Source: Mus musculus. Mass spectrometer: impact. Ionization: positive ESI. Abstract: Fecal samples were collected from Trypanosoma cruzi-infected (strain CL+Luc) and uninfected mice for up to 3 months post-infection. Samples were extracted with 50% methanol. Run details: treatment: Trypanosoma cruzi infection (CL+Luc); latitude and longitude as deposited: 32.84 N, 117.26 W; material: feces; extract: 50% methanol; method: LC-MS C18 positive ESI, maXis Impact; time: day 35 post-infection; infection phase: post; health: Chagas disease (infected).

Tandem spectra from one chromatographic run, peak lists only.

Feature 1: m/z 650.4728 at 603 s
117.095 56
175.137 29
331.210 21
388.245 23
389.252 43
405.247 22
409.267 28
417.265 26
438.287 21
446.288 33
447.294 74
463.290 30
475.310 23
504.333 29
505.336 55
563.377 51
621.421 37
637.414 36
647.432 23
648.098 100
648.432 96
648.765 85

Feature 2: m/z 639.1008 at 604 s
117.096 3
175.137 4
313.202 2
361.223 3
366.232 2
389.254 6
395.255 4
409.270 3
419.263 4
424.275 4
438.289 2
447.293 7
453.298 4
477.306 4
482.316 3
505.335 5
511.341 3
535.348 2
563.378 5
593.390 4
621.421 5
639.101 100

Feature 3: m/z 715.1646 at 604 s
99.086 36
115.080 26
117.096 81
133.090 34
157.124 34
175.137 71
177.117 25
186.128 29
233.178 41
389.255 46
396.244 27
425.267 29
447.296 49
454.285 31
505.334 55
563.378 49
621.419 52
679.457 45
711.465 79
711.808 98
712.140 100
712.472 63

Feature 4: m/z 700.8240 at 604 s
99.085 41
115.079 35
117.096 100
133.091 45
157.127 41
175.137 87
233.179 44
380.247 36
389.254 52
409.271 34
447.297 58
461.295 34
505.335 63
563.379 68
621.420 58
667.425 37
679.459 48
697.131 34
697.467 82
697.803 85
698.136 42
698.469 53

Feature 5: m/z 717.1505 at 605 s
115.080 4
117.095 8
157.126 4
175.137 6
186.129 3
363.200 4
389.254 7
409.270 4
425.266 4
438.291 3
447.294 8
454.284 5
467.309 4
483.307 5
505.338 6
512.329 5
563.377 7
621.419 5
653.411 4
679.460 5
711.452 4
717.151 100

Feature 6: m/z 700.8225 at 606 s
99.085 41
115.081 33
117.096 100
133.090 39
157.126 43
175.136 77
233.178 35
377.218 35
389.253 60
447.295 61
461.294 36
505.338 61
563.377 52
621.421 64
667.424 39
679.465 50
697.134 52
697.466 79
697.801 73
698.134 32
698.460 35
698.958 34

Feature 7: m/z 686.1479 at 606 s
115.080 34
117.096 63
157.126 28
175.137 43
233.177 26
389.253 28
439.279 26
447.296 44
449.278 27
468.299 26
505.333 40
563.380 45
621.419 36
679.464 33
681.442 30
682.453 34
682.696 42
682.793 77
682.948 38
683.127 100
683.459 69
683.797 27

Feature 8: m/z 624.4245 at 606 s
117.096 4
175.137 3
375.240 4
380.250 3
389.254 5
402.264 3
409.271 3
431.285 4
433.279 4
438.291 3
447.296 7
460.303 3
460.805 3
467.312 3
489.322 3
491.322 3
505.336 5
549.361 3
563.381 5
607.404 3
621.419 5
624.425 100

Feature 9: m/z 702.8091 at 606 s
99.086 4
117.096 10
151.090 5
175.137 6
374.231 5
389.253 8
403.254 7
409.266 5
432.273 6
435.259 5
438.291 4
447.295 11
461.295 6
490.315 7
505.337 9
519.335 5
548.359 4
563.377 6
621.420 7
667.425 6
679.462 8
702.810 100

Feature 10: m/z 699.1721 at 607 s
99.086 19
117.096 38
133.091 21
157.125 19
175.137 30
233.177 22
389.253 32
403.252 24
432.275 21
438.291 17
447.295 39
461.293 25
490.313 22
505.336 29
519.335 17
563.378 31
621.420 33
667.424 20
679.461 34
696.796 85
697.132 100
697.466 76

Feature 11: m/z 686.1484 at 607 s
115.080 45
117.096 100
157.126 61
175.137 80
233.180 52
380.248 44
389.254 78
391.231 56
439.282 49
447.295 93
449.273 55
497.323 47
505.336 65
563.378 80
621.418 71
623.399 52
679.461 66
681.444 50
682.447 61
682.788 86
683.126 71
683.458 53

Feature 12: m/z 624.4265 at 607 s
117.095 4
175.138 3
313.201 3
331.211 2
375.239 3
389.253 6
402.260 3
431.283 3
433.281 5
438.290 2
447.294 7
460.306 4
489.323 3
491.321 4
505.336 5
518.346 2
549.359 3
563.374 4
607.404 4
621.422 5
622.419 2
624.426 100

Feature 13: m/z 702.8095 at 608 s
117.096 7
133.090 5
151.090 4
175.136 5
186.129 5
377.216 5
380.251 4
389.254 7
403.252 6
409.269 5
432.274 6
447.296 11
461.293 7
490.315 6
505.337 10
519.337 6
548.357 5
563.380 8
621.421 6
667.429 5
679.460 7
702.811 100

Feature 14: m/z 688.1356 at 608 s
117.096 8
175.138 7
380.249 4
389.254 9
391.232 4
409.272 6
410.261 5
438.289 5
439.281 6
447.294 9
467.306 4
468.302 5
497.324 5
505.337 7
526.345 5
555.367 5
563.378 7
621.420 7
623.402 5
679.460 6
681.444 6
688.135 100

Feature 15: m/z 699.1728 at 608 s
115.081 14
117.096 34
157.127 16
175.137 29
233.179 16
377.217 14
380.251 17
389.254 27
432.273 17
447.293 31
461.295 18
490.315 22
505.336 26
519.336 15
563.381 21
621.419 23
667.428 14
673.458 16
679.465 20
696.799 93
697.131 100
697.466 82

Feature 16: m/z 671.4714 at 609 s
99.086 42
117.096 100
157.126 51
175.136 79
233.179 47
389.253 93
405.246 53
417.265 46
446.286 39
447.295 82
463.288 48
475.308 44
505.338 88
521.332 39
563.378 80
579.374 38
621.421 66
637.416 61
668.116 61
668.452 78
668.790 66
669.437 42

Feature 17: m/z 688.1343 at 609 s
117.095 8
175.137 7
233.178 5
380.247 5
381.239 7
389.254 8
391.231 5
409.267 5
410.260 7
438.288 6
439.284 7
447.295 10
468.302 8
497.322 7
505.336 9
526.345 5
563.376 9
621.420 9
623.403 5
679.463 7
681.443 7
688.134 100

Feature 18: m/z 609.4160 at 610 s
117.095 4
175.137 4
233.178 2
313.200 2
331.211 2
351.228 2
371.243 2
380.248 4
389.253 6
409.271 4
409.771 2
438.288 4
447.295 9
448.298 2
467.310 4
496.331 2
505.336 7
506.338 2
525.353 2
563.379 5
564.381 2
609.415 100

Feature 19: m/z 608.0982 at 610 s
117.096 41
157.108 26
175.137 29
233.178 27
313.200 28
331.211 32
371.243 28
380.250 31
389.255 71
409.267 59
409.772 26
429.283 22
438.290 49
447.296 100
448.298 29
467.311 35
496.331 30
496.835 21
505.337 76
525.354 24
563.379 82
564.382 27

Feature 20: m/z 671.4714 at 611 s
99.085 33
115.080 34
117.096 100
157.126 38
175.137 68
233.177 37
347.206 39
389.252 72
405.248 48
409.268 33
417.267 43
446.288 48
447.293 89
463.291 47
475.310 33
504.332 40
505.336 79
563.378 67
621.416 71
637.414 45
668.116 32
668.449 45

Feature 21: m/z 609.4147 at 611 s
117.096 4
175.137 3
313.200 3
331.210 3
371.244 2
380.249 4
389.253 6
409.270 4
409.770 2
438.290 4
438.795 2
447.295 8
448.298 2
467.310 4
467.814 2
496.330 2
496.838 2
505.335 7
506.336 2
525.350 2
563.377 5
609.414 100

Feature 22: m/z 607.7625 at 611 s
117.095 54
157.109 24
175.136 55
186.129 26
233.179 26
313.202 38
331.211 32
371.242 38
380.248 53
389.254 82
409.271 62
409.771 24
438.290 42
447.295 100
448.301 33
467.310 49
467.815 27
496.330 30
505.336 88
506.338 29
563.378 80
564.383 32

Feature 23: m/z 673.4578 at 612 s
117.096 8
175.136 6
388.247 6
389.251 8
405.248 6
409.271 5
417.266 6
438.289 5
446.288 7
446.787 4
447.293 11
463.289 4
475.308 6
504.327 6
505.334 8
533.350 4
562.369 4
563.379 7
579.372 5
621.416 7
637.412 4
673.458 100

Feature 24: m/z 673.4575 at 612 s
117.095 8
175.136 6
380.249 5
388.246 5
389.253 9
405.248 6
409.268 5
417.268 6
438.292 6
446.286 8
447.294 11
463.290 5
467.311 4
475.309 5
504.329 6
505.336 9
521.330 5
533.348 4
563.377 9
621.419 8
637.416 5
673.458 100

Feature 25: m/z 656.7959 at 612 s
117.096 75
157.125 36
175.136 59
233.177 40
361.220 36
389.253 76
395.254 46
419.263 67
424.273 41
447.294 100
453.295 59
477.304 54
482.317 35
505.337 78
535.348 44
563.377 82
593.388 44
621.420 70
651.429 49
653.438 49
653.773 61
654.109 37

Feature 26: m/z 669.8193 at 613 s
117.096 100
157.126 59
175.138 79
389.252 91
405.249 69
409.270 44
417.268 53
438.290 51
446.290 54
447.295 98
463.290 62
475.309 69
504.328 52
505.337 96
521.332 53
533.348 49
563.376 79
621.418 87
637.414 57
667.444 65
667.780 76
668.112 62

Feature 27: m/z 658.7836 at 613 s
117.095 9
175.137 6
380.250 5
389.253 8
395.255 4
409.272 6
419.265 7
424.276 8
438.291 5
447.294 12
453.296 7
467.313 5
477.305 8
482.315 7
505.336 8
511.337 5
535.347 5
563.375 8
593.388 5
621.419 9
651.431 6
658.782 100

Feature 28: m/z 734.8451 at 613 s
89.065 23
99.086 30
115.080 28
117.096 77
133.090 33
157.126 48
175.137 88
233.179 29
389.252 33
447.295 45
477.303 24
505.335 26
563.376 33
621.417 27
651.430 23
679.458 27
695.459 23
731.155 45
731.490 100
731.825 95
732.156 43
732.489 27

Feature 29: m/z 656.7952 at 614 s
99.084 33
117.096 93
157.127 36
175.137 63
361.222 45
371.242 37
380.247 32
389.252 77
395.253 39
409.268 45
419.262 67
424.274 47
447.294 100
453.295 47
477.305 66
482.317 40
505.336 93
535.344 57
563.376 75
593.389 52
621.420 66
651.430 67

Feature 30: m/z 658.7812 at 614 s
117.096 6
175.137 5
366.232 5
380.248 5
389.254 8
395.252 7
409.271 6
419.262 7
424.273 8
438.289 5
447.294 12
453.294 7
477.303 7
482.317 5
505.336 8
511.339 5
535.344 5
563.378 7
593.388 5
621.422 7
651.429 6
658.782 100

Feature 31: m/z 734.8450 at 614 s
87.049 29
99.084 35
115.080 49
117.096 87
133.091 36
157.126 41
175.137 69
177.118 32
233.178 46
389.251 35
447.295 51
454.289 32
505.335 39
563.377 47
621.418 43
653.411 36
679.461 42
711.453 30
731.153 66
731.489 100
731.823 73
732.158 34

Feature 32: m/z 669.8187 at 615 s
117.095 50
175.136 38
233.179 27
313.201 23
388.246 25
389.253 45
405.248 33
409.271 27
417.266 35
446.286 27
447.294 52
463.290 31
475.310 36
504.326 28
505.335 52
563.380 41
579.373 26
621.418 42
637.415 42
667.444 83
667.779 100
668.115 65

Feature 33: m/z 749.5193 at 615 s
99.086 36
115.080 33
117.096 100
133.091 46
157.126 38
175.136 73
177.118 30
233.179 33
389.249 54
418.257 27
447.290 74
505.331 67
534.339 28
563.370 59
621.414 57
639.395 28
679.458 50
697.435 33
737.503 64
745.828 73
746.161 93
746.499 66

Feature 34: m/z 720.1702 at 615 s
99.085 35
115.080 24
117.096 79
157.126 43
175.137 62
233.177 36
389.252 32
433.280 24
447.294 41
461.293 28
505.334 35
563.379 36
621.415 27
651.429 25
667.424 28
679.461 29
709.476 24
716.478 29
716.812 100
717.150 88
717.484 61
717.816 24

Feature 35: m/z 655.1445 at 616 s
117.096 78
175.137 54
361.223 42
380.247 40
389.254 79
395.255 45
409.269 45
419.263 73
424.273 53
438.291 40
447.294 100
453.298 52
467.310 39
477.305 65
482.317 49
505.337 78
511.336 44
535.345 49
563.378 74
593.390 47
621.418 68
651.431 65

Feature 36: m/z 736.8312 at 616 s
99.085 5
117.096 8
133.091 5
157.127 5
175.136 6
363.202 4
389.254 6
396.245 4
409.268 5
425.265 5
447.295 8
454.285 5
467.311 4
483.308 4
505.335 6
512.329 6
541.347 5
563.378 7
621.419 7
679.463 7
711.455 4
736.832 100

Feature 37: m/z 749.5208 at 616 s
87.051 28
99.086 48
115.080 35
117.096 100
133.090 34
157.126 47
175.137 71
233.179 41
389.250 59
447.289 80
467.312 28
476.299 30
496.331 28
505.334 68
563.373 74
621.417 57
679.457 58
697.440 39
737.502 61
745.830 76
746.163 94
746.502 61

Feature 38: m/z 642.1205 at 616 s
117.096 73
175.136 48
375.237 43
389.254 78
402.260 56
409.269 44
433.279 78
447.296 91
460.303 49
491.319 50
505.337 66
549.363 65
563.378 60
607.407 53
621.417 64
638.673 100
638.765 42
638.924 96
639.100 59
639.172 61
639.431 67
640.410 48

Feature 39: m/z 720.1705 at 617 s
87.049 37
99.085 44
115.081 34
117.095 100
133.090 43
157.126 41
175.137 78
233.179 41
377.217 34
389.251 45
447.294 60
461.291 41
490.313 36
505.334 73
563.376 57
621.420 53
667.425 33
679.464 44
716.475 61
716.811 88
717.148 79
717.486 34

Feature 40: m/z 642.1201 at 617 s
117.096 86
175.137 60
313.201 42
375.238 43
389.253 79
402.260 40
409.270 48
431.282 58
433.277 61
447.295 100
460.302 48
491.321 65
505.337 72
549.360 52
563.375 64
607.402 66
621.417 89
638.671 59
638.924 66
639.169 66
639.432 42
640.409 41

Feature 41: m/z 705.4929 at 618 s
117.096 56
157.126 22
175.136 49
233.177 33
380.248 24
389.252 25
409.268 21
419.264 22
447.294 37
467.304 26
468.299 26
505.337 40
526.345 20
563.375 27
621.418 34
623.399 22
651.429 22
679.461 30
702.140 67
702.475 100
702.807 67
703.136 23

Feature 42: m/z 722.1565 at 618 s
99.085 5
117.096 9
133.090 5
157.126 4
175.136 7
186.128 4
389.254 7
403.251 6
409.268 5
432.274 6
438.289 6
447.295 8
461.294 6
490.312 6
505.333 7
519.332 7
548.356 4
563.376 7
609.383 5
621.421 7
679.459 6
722.156 100

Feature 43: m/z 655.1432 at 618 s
115.080 36
117.095 78
175.137 57
389.253 77
395.253 52
409.270 46
419.262 55
424.276 54
438.289 38
447.294 100
453.295 51
477.302 48
482.315 38
505.335 75
535.348 47
563.376 67
593.386 44
621.419 63
651.430 59
652.929 51
653.180 73
653.433 81

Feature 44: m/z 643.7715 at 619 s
117.096 5
175.136 3
373.240 3
375.236 4
380.248 3
389.252 5
402.263 4
409.269 3
431.282 4
433.278 5
438.289 4
447.293 7
460.303 3
489.322 3
491.321 4
505.335 5
518.342 3
549.361 4
563.377 5
607.403 5
621.417 5
643.772 100

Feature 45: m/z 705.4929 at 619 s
99.085 43
115.080 48
117.095 100
157.127 69
175.136 91
233.177 57
389.252 58
391.232 45
410.261 46
439.280 56
447.294 80
467.309 51
468.303 45
497.321 45
505.336 90
563.378 66
621.420 68
679.460 60
681.441 48
702.138 98
702.472 91
702.808 53

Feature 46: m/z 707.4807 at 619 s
99.085 4
117.095 7
175.137 5
380.249 5
381.237 4
389.251 7
409.267 5
410.262 5
438.288 5
439.280 6
447.292 7
467.312 4
468.301 6
497.322 5
505.335 7
526.343 4
555.363 5
563.376 6
621.418 6
679.461 5
681.439 4
707.480 100

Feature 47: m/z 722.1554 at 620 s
117.095 9
133.090 4
151.090 4
175.137 6
377.217 4
380.248 5
389.253 6
403.252 5
409.267 7
432.270 7
438.290 5
447.292 8
461.294 5
490.313 6
505.335 7
519.335 4
525.352 4
548.357 4
563.375 7
621.416 7
679.461 5
722.155 100

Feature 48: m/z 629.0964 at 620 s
117.096 6
175.136 4
233.178 3
313.200 2
331.213 3
371.242 3
380.248 3
389.253 7
390.257 2
409.268 6
438.289 6
447.293 9
467.311 4
467.810 2
496.331 4
505.334 7
563.379 6
564.378 2
621.418 9
622.425 2
627.415 5
629.096 100

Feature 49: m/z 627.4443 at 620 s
117.096 64
175.137 39
186.129 28
233.178 25
313.201 33
331.212 31
371.242 24
380.250 37
389.253 72
409.269 47
409.772 25
438.289 54
447.294 100
467.307 43
496.329 32
505.336 83
563.377 74
564.381 29
621.418 92
624.091 28
624.424 46
624.760 27

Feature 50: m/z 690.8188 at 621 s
99.086 36
117.096 65
157.127 44
175.137 57
233.178 36
388.249 31
389.253 50
405.246 39
409.271 36
417.267 36
438.293 30
446.287 34
447.293 58
463.290 34
475.306 33
505.337 57
563.377 54
621.419 58
679.460 47
687.464 67
687.799 100
688.133 77

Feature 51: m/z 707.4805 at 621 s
99.085 4
117.095 7
157.127 4
175.136 6
381.238 4
389.252 7
409.270 5
410.260 7
438.291 5
439.280 6
447.295 9
467.310 4
468.301 6
497.319 5
505.335 8
526.343 5
555.364 4
563.376 6
621.420 7
679.459 6
681.441 5
707.481 100

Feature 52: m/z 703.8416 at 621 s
117.095 59
157.127 35
175.136 50
233.178 32
389.254 46
391.231 31
409.268 32
410.260 37
438.287 31
439.279 38
447.294 53
468.302 40
497.321 34
505.337 54
526.345 34
563.374 40
621.418 48
679.461 48
681.443 33
701.467 100
701.803 100
702.137 80

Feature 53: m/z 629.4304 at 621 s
117.096 7
175.137 6
233.178 4
313.201 5
331.211 4
351.228 4
371.243 5
380.249 7
389.253 12
409.269 9
438.292 10
438.792 4
447.295 13
467.313 7
467.812 5
496.332 5
505.336 13
506.340 4
525.351 4
563.377 12
621.419 13
629.431 100

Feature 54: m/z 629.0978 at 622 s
117.096 5
175.137 4
313.202 3
331.212 3
351.229 3
371.244 3
380.250 4
389.253 8
409.270 5
409.773 3
438.289 5
447.296 9
448.299 3
467.312 4
496.333 4
505.337 8
506.341 2
563.378 7
564.381 3
621.420 7
622.426 3
629.098 100

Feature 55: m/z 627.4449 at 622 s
117.095 56
175.137 43
186.129 28
313.200 25
331.211 31
371.244 26
380.250 40
389.252 85
409.269 54
438.291 50
447.295 100
448.298 26
467.314 50
467.814 26
496.334 31
505.338 88
506.338 24
525.353 33
563.378 81
564.382 28
621.421 86
622.424 31

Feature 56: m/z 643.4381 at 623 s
117.096 4
175.136 3
375.239 3
380.248 3
389.253 6
402.263 3
409.273 3
431.280 4
433.279 5
438.293 2
447.297 6
460.306 4
467.314 3
489.321 3
491.321 4
505.335 5
549.363 3
563.378 5
607.405 4
621.421 5
641.926 9
643.439 100

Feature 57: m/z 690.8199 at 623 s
115.080 43
117.096 98
157.127 48
175.137 84
389.254 59
405.247 57
409.268 42
417.266 49
438.292 44
446.290 60
447.295 100
463.291 47
467.312 42
475.308 53
505.336 92
521.331 43
563.379 58
621.422 80
637.413 51
679.461 72
687.467 43
687.798 45

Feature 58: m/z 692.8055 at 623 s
117.096 6
313.202 4
380.250 5
388.246 6
389.255 8
405.249 5
409.269 6
417.267 7
438.290 5
446.289 7
447.295 9
463.290 5
467.311 4
475.309 7
504.331 6
505.337 8
533.349 4
563.377 6
621.418 7
637.413 5
679.463 6
692.806 100

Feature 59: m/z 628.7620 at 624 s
117.096 4
175.137 4
313.201 3
331.212 3
351.227 2
371.243 3
380.249 4
389.253 8
409.270 5
409.772 3
438.290 6
438.793 3
447.294 10
448.299 2
467.311 5
496.333 4
505.336 9
525.353 2
563.378 7
621.421 8
622.422 3
628.762 100

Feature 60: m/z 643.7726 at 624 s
117.095 4
373.239 3
375.238 3
380.249 3
389.252 5
402.262 3
409.271 3
431.281 4
433.276 4
438.290 3
447.296 6
460.306 4
489.324 3
491.320 4
505.336 6
549.362 3
563.376 5
607.402 3
621.419 4
641.925 11
642.176 14
643.773 100
